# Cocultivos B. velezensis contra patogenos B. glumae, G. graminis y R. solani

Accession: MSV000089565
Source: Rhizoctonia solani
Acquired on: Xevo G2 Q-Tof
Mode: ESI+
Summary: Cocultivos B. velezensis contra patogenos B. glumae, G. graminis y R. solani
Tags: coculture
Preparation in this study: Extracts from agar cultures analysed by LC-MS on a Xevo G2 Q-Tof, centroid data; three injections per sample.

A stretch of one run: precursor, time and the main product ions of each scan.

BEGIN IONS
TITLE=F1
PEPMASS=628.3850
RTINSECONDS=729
134.0641 238
136.0439 532
137.0471 29
248.1715 33
404.1325 999
405.1354 204
406.1391 26
516.2602 606
517.2624 184
518.2714 25
628.3871 494
END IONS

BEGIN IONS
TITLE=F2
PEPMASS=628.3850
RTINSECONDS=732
134.0646 254
136.0435 534
137.0462 24
248.1709 48
267.0037 26
281.0580 27
404.1325 999
405.1360 212
516.2598 569
517.2635 168
518.2651 28
628.3866 471
END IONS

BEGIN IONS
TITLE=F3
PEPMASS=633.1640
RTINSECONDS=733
81.0712 12
136.1209 9
174.1327 11
270.9892 8
407.1447 11
529.3651 8
633.1630 999
END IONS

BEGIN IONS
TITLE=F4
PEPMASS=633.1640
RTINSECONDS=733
107.0865 7
109.1057 6
174.1285 5
190.1188 6
408.1424 6
487.3069 10
633.1628 999
END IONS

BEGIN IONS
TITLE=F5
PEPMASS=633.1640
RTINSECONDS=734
81.0717 13
91.0564 10
93.0758 5
95.0872 12
97.0914 6
111.1216 5
135.1217 5
174.1318 9
200.0667 8
292.2021 9
337.2868 8
352.3365 10
353.3422 9
369.3900 7
385.1889 5
399.2840 6
441.0871 5
476.1706 6
487.3041 7
519.2715 5
558.2560 5
633.1619 999
END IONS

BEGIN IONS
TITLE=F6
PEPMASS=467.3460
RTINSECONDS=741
172.1172 7
323.2276 149
324.2226 23
324.2410 8
467.3448 999
END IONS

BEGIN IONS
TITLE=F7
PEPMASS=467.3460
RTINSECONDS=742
323.2284 181
324.2325 24
467.3447 999
END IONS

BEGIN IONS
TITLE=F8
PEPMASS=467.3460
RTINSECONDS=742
174.1336 5
265.1841 5
323.2275 164
324.2297 27
467.3438 999
END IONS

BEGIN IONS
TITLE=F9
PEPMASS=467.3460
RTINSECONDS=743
174.1334 6
323.2242 139
324.2302 29
467.3449 999
END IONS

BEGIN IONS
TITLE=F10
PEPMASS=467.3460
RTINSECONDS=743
283.2031 5
323.2263 199
324.2389 22
385.1865 5
467.3445 999
END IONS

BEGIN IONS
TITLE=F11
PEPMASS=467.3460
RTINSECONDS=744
323.2273 191
324.2184 6
467.3433 999
END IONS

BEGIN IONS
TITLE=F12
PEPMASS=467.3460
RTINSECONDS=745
149.0284 5
174.1293 11
256.0251 5
323.2269 204
324.2294 24
467.3443 999
END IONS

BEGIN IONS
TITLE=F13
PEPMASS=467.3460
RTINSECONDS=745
91.0583 9
149.0291 10
209.0353 7
265.1799 8
323.2264 186
324.2289 29
407.1977 8
467.3443 999
END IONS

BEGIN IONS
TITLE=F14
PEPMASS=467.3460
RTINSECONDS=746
95.0874 7
147.1138 8
226.2600 6
233.0985 7
286.2625 8
320.0014 5
323.2276 135
324.2371 15
467.3450 999
END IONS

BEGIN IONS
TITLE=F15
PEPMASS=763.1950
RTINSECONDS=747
144.1072 11
147.0697 39
148.0703 13
149.0468 15
207.0370 10
221.0895 15
223.0867 11
236.1550 154
237.1584 49
281.0581 28
282.0586 30
283.0559 63
284.0564 25
285.0520 16
328.9715 17
341.0232 11
342.0269 13
343.0244 26
344.0257 11
345.0207 10
480.3754 13
481.3805 25
482.3892 19
498.3883 37
499.3922 77
500.3980 56
761.6258 27
763.1915 999
END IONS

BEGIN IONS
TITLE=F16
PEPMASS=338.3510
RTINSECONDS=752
83.0883 40
88.0794 112
95.0881 34
97.1042 25
102.0949 111
107.0885 22
256.2700 999
257.2743 134
END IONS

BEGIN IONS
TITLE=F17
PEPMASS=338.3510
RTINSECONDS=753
83.0893 25
88.0794 126
95.0901 20
102.0945 104
116.1102 37
256.2704 999
257.2743 177
END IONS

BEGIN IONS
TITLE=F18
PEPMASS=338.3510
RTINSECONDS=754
69.0735 26
83.0890 32
88.0791 116
95.0890 20
97.1031 20
102.0949 104
116.1123 39
256.2702 999
257.2730 200
END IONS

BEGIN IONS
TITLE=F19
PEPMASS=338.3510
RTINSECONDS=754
83.0898 38
88.0796 104
102.0956 99
256.2704 999
257.2736 149
END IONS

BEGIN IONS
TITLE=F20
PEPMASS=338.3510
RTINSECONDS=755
81.0724 23
83.0890 35
88.0797 118
91.0581 24
93.0735 21
95.0889 29
102.0947 67
107.0890 33
116.1109 27
256.2701 999
257.2732 140
END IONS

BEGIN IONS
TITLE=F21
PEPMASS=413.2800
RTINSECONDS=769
84.0465 26
88.0220 61
106.0758 24
109.1068 20
116.0581 153
133.0167 21
144.0872 21
149.1303 23
171.0114 308
179.0491 25
189.0210 999
190.0221 85
209.2102 21
226.1785 23
228.9785 46
245.1037 58
265.0525 21
301.1478 570
302.1529 28
303.1517 21
309.1199 27
326.9730 104
328.9703 30
341.1562 54
401.0745 33
END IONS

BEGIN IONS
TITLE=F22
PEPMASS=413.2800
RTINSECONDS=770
73.0506 240
88.0264 93
95.0501 99
115.0894 141
116.0585 457
135.1233 74
143.0762 57
148.1256 57
171.0089 617
172.0104 82
172.1166 186
189.0240 999
189.0629 166
190.0225 571
199.1349 63
202.0178 78
220.1125 101
230.2510 221
231.2515 78
244.0543 63
301.1472 500
302.1524 145
326.9667 226
340.1942 114
341.4072 57
348.0620 63
372.2632 145
413.2757 677
END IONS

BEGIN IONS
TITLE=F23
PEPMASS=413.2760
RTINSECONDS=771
115.0048 116
116.0591 38
117.0562 100
148.1336 34
171.0127 211
188.1489 40
188.9805 46
189.0208 844
191.0212 37
202.2198 42
211.9739 43
213.1597 43
213.2139 36
250.9730 86
252.9512 67
252.9766 56
267.0044 63
268.9889 75
282.0710 39
301.1459 732
324.9885 53
326.9756 230
327.9681 115
328.9686 86
356.2261 37
383.2533 37
387.2911 81
413.2705 999
END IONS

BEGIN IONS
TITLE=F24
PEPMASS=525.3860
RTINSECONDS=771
323.2246 41
324.2296 8
341.2348 8
381.2696 318
382.2728 54
525.3871 999
END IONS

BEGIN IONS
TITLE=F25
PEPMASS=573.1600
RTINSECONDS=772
95.0887 6
118.0698 8
135.1135 11
151.0487 7
161.0974 11
174.1347 17
214.1513 6
238.0780 5
269.9951 5
573.1592 999
END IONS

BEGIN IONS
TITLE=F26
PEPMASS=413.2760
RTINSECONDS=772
73.0509 281
86.0588 79
106.0647 59
116.0577 406
132.0837 76
133.1083 170
145.0926 115
147.0717 127
160.1292 51
172.1250 227
174.1299 256
189.0210 68
208.0931 56
212.0381 61
212.2322 70
230.2578 204
237.1401 53
242.1915 77
260.0244 50
268.0060 50
285.0157 74
295.1380 50
295.2753 101
301.1469 347
326.9738 999
327.9860 325
328.9827 160
413.2712 150
END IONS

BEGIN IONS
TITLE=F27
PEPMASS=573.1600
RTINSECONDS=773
105.0724 5
109.1082 9
158.0891 5
174.1313 7
213.0595 7
240.1146 9
283.0462 6
359.0765 5
539.3591 11
573.1586 999
END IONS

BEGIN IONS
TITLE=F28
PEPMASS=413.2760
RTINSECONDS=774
73.0521 47
74.0429 33
83.0900 28
114.0521 26
116.0490 106
116.0586 198
118.0652 53
133.0139 26
158.1008 45
166.1164 29
171.0150 53
174.1286 45
176.1343 26
184.1192 27
189.0167 68
189.0316 34
214.1631 51
215.1254 55
227.2168 37
291.1949 47
301.1487 52
313.1667 54
320.3045 28
326.9710 999
327.9499 43
327.9739 103
384.2649 50
395.3110 43
END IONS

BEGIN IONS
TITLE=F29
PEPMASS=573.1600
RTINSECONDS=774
135.1189 9
204.1524 5
214.1639 10
225.0630 12
226.0938 9
239.0840 9
281.0607 5
309.1089 5
313.1624 5
333.2370 8
358.2417 8
368.9168 6
369.3505 9
387.2851 5
533.9058 6
573.1586 999
END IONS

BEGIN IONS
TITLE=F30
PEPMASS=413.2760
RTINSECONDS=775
73.0497 204
79.0560 108
88.0253 339
97.0683 112
98.0618 92
102.0585 94
106.0437 108
116.0563 999
132.0917 150
147.1209 121
149.0512 162
173.0360 105
175.1293 229
182.1068 101
188.0980 135
199.1408 148
200.1444 260
208.0669 101
211.9571 92
214.1552 132
215.1734 139
265.0989 115
291.1081 121
319.0184 110
326.9748 889
327.9790 258
377.2838 148
396.1560 88
END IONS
